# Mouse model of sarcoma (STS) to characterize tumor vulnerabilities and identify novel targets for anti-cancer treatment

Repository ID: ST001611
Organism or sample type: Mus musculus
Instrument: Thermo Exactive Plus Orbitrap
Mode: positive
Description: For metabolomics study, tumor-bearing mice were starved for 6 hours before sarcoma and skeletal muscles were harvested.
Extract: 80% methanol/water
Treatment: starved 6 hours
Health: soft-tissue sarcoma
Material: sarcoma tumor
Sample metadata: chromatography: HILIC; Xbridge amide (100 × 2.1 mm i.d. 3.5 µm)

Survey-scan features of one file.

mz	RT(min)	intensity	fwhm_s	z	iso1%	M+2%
192.087	7.57	9.0e4	5	-	-	-
231.094	7.57	8.6e4	5	-	-	-
162.076	7.57	8.4e4	7	-	-	-
85.076	7.57	7.8e4	13	-	-	-
195.124	7.57	7.6e4	11	-	-	-
111.055	7.57	7.6e4	12	-	-	-
160.046	7.57	7.5e4	9	-	-	-
255.108	7.57	6.7e4	7	-	-	-
177.033	7.57	5.8e4	8	-	-	-
203.103	7.57	4.7e4	10	-	-	-
258.072	7.57	4.6e4	5	-	-	-
214.002	7.57	4.6e4	5	-	-	-
198.025	7.57	4.5e4	5	-	-	-
258.109	7.57	4.2e4	8	-	-	-
358.198	7.57	3.8e4	5	-	-	-
97.991	7.57	3.6e4	12	-	-	-
216.123	7.57	3.6e4	5	-	-	-
304.151	7.57	3.5e4	5	-	-	-
125.071	7.57	3.4e4	8	-	-	-
120.091	7.57	3.1e4	11	-	-	-
192.160	7.57	2.3e4	11	-	-	-
256.093	7.59	4.8e5	5	-	-	-
288.075	7.59	4.7e5	10	1	10	-
259.022	7.59	4.0e5	6	-	-	-
333.087	7.59	4.0e5	6	-	-	-
74.071	7.59	3.7e5	7	-	-	-
270.065	7.59	3.7e5	5	-	-	-
247.129	7.59	3.3e5	8	-	-	-
154.017	7.59	3.3e5	6	-	-	-
157.061	7.59	3.2e5	11	-	-	-
213.124	7.59	2.2e5	11	-	-	-
188.128	7.59	2.0e5	12	-	-	-
72.080	7.59	1.5e5	7	-	-	-
233.113	7.59	1.4e5	8	-	-	-
582.064	7.59	1.2e5	5	-	-	-
332.076	7.59	1.2e5	6	-	-	-
152.048	7.59	1.2e5	12	-	-	-
242.078	7.59	1.2e5	5	-	-	-
130.098	7.59	1.1e5	14	-	-	-
298.097	7.59	1.1e5	12	-	-	-
204.098	7.59	1.0e5	7	-	-	-
810.601	7.59	8.8e4	13	1	51	-
239.114	7.59	8.5e4	7	-	-	-
127.123	7.59	8.3e4	16	-	-	-
74.060	7.59	8.0e4	16	-	-	-
786.600	7.59	7.6e4	12	1	32	-
297.145	7.59	7.3e4	6	-	-	-
219.048	7.59	6.5e4	10	-	-	-
81.034	7.59	5.2e4	10	-	-	-
366.133	7.59	4.6e4	5	-	-	-
112.087	7.59	4.3e4	7	-	-	-
100.024	7.59	4.3e4	9	-	-	-
147.077	7.59	3.7e4	7	-	-	-
172.097	7.59	3.6e4	7	-	-	-
296.145	7.59	3.4e4	18	-	-	-
736.575	7.59	3.1e4	12	-	-	-
306.244	7.59	3.0e4	7	-	-	-
785.588	7.59	2.5e4	9	-	-	-
196.097	7.61	4.1e5	5	-	-	-
180.069	7.61	2.4e5	8	-	-	-
370.052	7.61	2.3e5	5	-	-	-
255.065	7.61	1.8e5	5	-	-	-
565.139	7.61	1.2e5	5	-	-	-
146.093	7.61	1.2e5	7	-	-	-
240.098	7.61	7.8e4	8	-	-	-
349.117	7.61	6.3e4	6	-	-	-
245.161	7.61	6.1e4	5	-	-	-
227.103	7.61	6.0e4	6	-	-	-
87.016	7.61	5.2e4	5	-	-	-
244.093	7.61	4.8e4	6	-	-	-
194.103	7.61	4.6e4	6	-	-	-
154.045	7.61	4.3e4	7	-	-	-
125.000	7.61	4.1e4	5	-	-	-
106.086	7.61	3.5e4	7	-	-	-
808.584	7.61	3.3e4	7	-	-	-
186.076	7.63	3.3e5	6	-	-	-
195.003	7.63	2.4e5	6	-	-	-
177.087	7.63	2.1e5	6	-	-	-
154.134	7.63	2.1e5	6	-	-	-
255.145	7.63	1.2e5	10	-	-	-
175.108	7.63	1.2e5	6	-	-	-
140.011	7.63	1.1e5	6	-	-	-
345.035	7.63	9.7e4	6	-	-	-
100.988	7.63	8.3e4	6	-	-	-
217.118	7.63	6.8e4	11	-	-	-
95.060	7.63	5.0e4	7	-	-	-
290.088	7.65	4.3e5	6	-	-	-
131.034	7.65	3.9e5	6	-	-	-
129.066	7.65	3.7e5	5	-	-	-
207.098	7.65	3.6e5	6	-	-	-
290.080	7.65	3.3e5	5	-	-	-
211.057	7.65	3.2e5	5	-	-	-
236.149	7.65	3.1e5	8	-	-	-
247.094	7.65	2.7e5	11	-	-	-
320.074	7.65	2.7e5	7	-	-	-
252.144	7.65	2.5e5	12	1	14	-
655.155	7.65	2.5e5	5	-	-	-
227.139	7.65	2.5e5	8	-	-	-
186.008	7.65	2.4e5	5	-	-	-
227.034	7.65	2.4e5	5	-	-	-
267.134	7.65	2.4e5	5	-	-	-
758.570	7.65	1.8e5	8	1	60	-
232.129	7.65	1.7e5	5	-	-	-
131.047	7.65	1.7e5	3	-	-	-
172.119	7.65	1.7e5	6	-	-	-
346.038	7.65	1.7e5	5	-	-	-
174.088	7.65	1.7e5	7	-	-	-
114.055	7.65	1.2e5	12	-	-	-
281.154	7.65	1.2e5	5	-	-	-
762.592	7.65	1.1e5	8	-	-	-
188.032	7.65	1.1e5	6	-	-	-
96.044	7.65	1.1e5	7	-	-	-
189.087	7.65	1.0e5	6	-	-	-
187.109	7.65	9.2e4	8	-	-	-
310.176	7.65	9.0e4	6	-	-	-
76.021	7.65	7.6e4	12	-	-	-
836.608	7.65	5.9e4	7	-	-	-
184.074	7.65	4.8e4	6	-	-	-
329.006	7.65	4.8e4	13	-	-	-
166.086	7.67	5.1e5	6	-	-	-
149.058	7.67	4.8e5	5	-	-	-
92.017	7.67	4.5e5	6	-	-	-
632.127	7.67	3.4e5	5	-	-	-
162.022	7.67	3.4e5	3	-	-	-
245.107	7.67	2.8e5	5	-	-	-
77.022	7.67	2.6e5	5	-	-	-
245.059	7.67	2.2e5	5	-	-	-
434.063	7.67	2.2e5	5	-	-	-
291.065	7.67	1.8e5	5	-	-	-
100.076	7.67	1.6e5	6	-	-	-
347.025	7.67	1.5e5	5	-	-	-
88.022	7.67	9.2e4	5	-	-	-
227.066	7.67	8.5e4	5	-	-	-
128.071	7.67	7.2e4	8	-	-	-
83.060	7.67	2.6e4	7	-	-	-
176.128	7.69	4.5e5	5	-	-	-
387.011	7.69	2.8e5	5	-	-	-
521.069	7.69	2.5e5	5	-	-	-
156.990	7.69	1.2e5	5	-	-	-
231.027	7.69	1.1e5	6	-	-	-
119.035	7.71	3.4e5	6	-	-	-
405.010	7.71	3.2e5	6	-	-	-
86.060	7.71	2.9e5	9	-	-	-
87.262	7.71	2.3e5	6	-	-	-
482.092	7.72	3.9e5	5	-	-	-
72.055	7.72	3.5e5	6	-	-	-
74.024	7.72	2.5e5	7	-	-	-
91.052	7.72	1.3e5	8	-	-	-
97.026	7.72	1.2e5	3	-	-	-
87.055	7.74	4.9e5	7	-	-	-
214.067	7.74	9.1e4	9	-	-	-
170.033	7.76	4.1e5	8	-	-	-
144.066	7.76	4.0e5	10	-	-	-
721.239	7.76	3.0e5	3	-	-	-
365.050	7.76	1.2e5	8	-	-	-
285.129	7.78	5.0e5	5	-	-	-
306.076	7.78	3.7e5	7	-	-	-
586.198	7.78	3.3e5	5	-	-	-
177.033	7.78	3.0e5	6	-	-	-
626.204	7.78	2.8e5	5	-	-	-
235.093	7.78	2.5e5	7	-	-	-
230.045	7.78	1.3e5	7	-	-	-
132.110	7.80	3.9e5	7	-	-	-
332.562	7.82	4.3e5	6	-	-	-
523.177	7.82	3.2e5	6	-	-	-
136.062	7.82	3.1e5	6	-	-	-
152.057	7.82	2.8e5	5	-	-	-
103.039	7.82	2.5e5	6	-	-	-
219.006	7.82	1.8e5	6	-	-	-
116.011	7.82	1.6e5	5	-	-	-
217.082	7.82	1.0e5	7	-	-	-
81.034	7.84	4.8e5	6	-	-	-
394.075	7.84	3.6e5	7	-	-	-
414.089	7.84	2.9e5	5	-	-	-
408.090	7.84	2.4e5	5	-	-	-
367.150	7.84	2.3e5	7	-	-	-
233.132	7.84	2.2e5	6	-	-	-
276.119	7.84	1.9e5	6	-	-	-
584.089	7.84	1.6e5	5	-	-	-
72.081	7.84	1.3e5	6	-	-	-
624.095	7.84	9.9e4	5	-	-	-
260.053	7.84	7.9e4	8	-	-	-
298.993	7.86	5.1e5	6	-	-	-
146.093	7.86	5.0e5	5	-	-	-
140.995	7.86	4.7e5	7	-	-	-
543.051	7.86	4.2e5	5	-	-	-
145.050	7.86	4.0e5	7	-	-	-
171.006	7.86	3.0e5	7	-	-	-
144.102	7.86	2.9e5	3	-	-	-
140.011	7.86	2.4e5	5	-	-	-
485.046	7.86	2.2e5	5	-	-	-
244.095	7.86	2.1e5	5	-	-	-
444.032	7.86	1.6e5	7	-	-	-
688.066	7.86	1.4e5	5	-	-	-
325.063	7.86	1.3e5	9	-	-	-
221.077	7.86	1.2e5	5	-	-	-
300.192	7.86	1.1e5	5	-	-	-
322.993	7.86	1.0e5	6	-	-	-
386.052	7.86	8.8e4	5	-	-	-
80.974	7.86	6.9e4	6	-	-	-
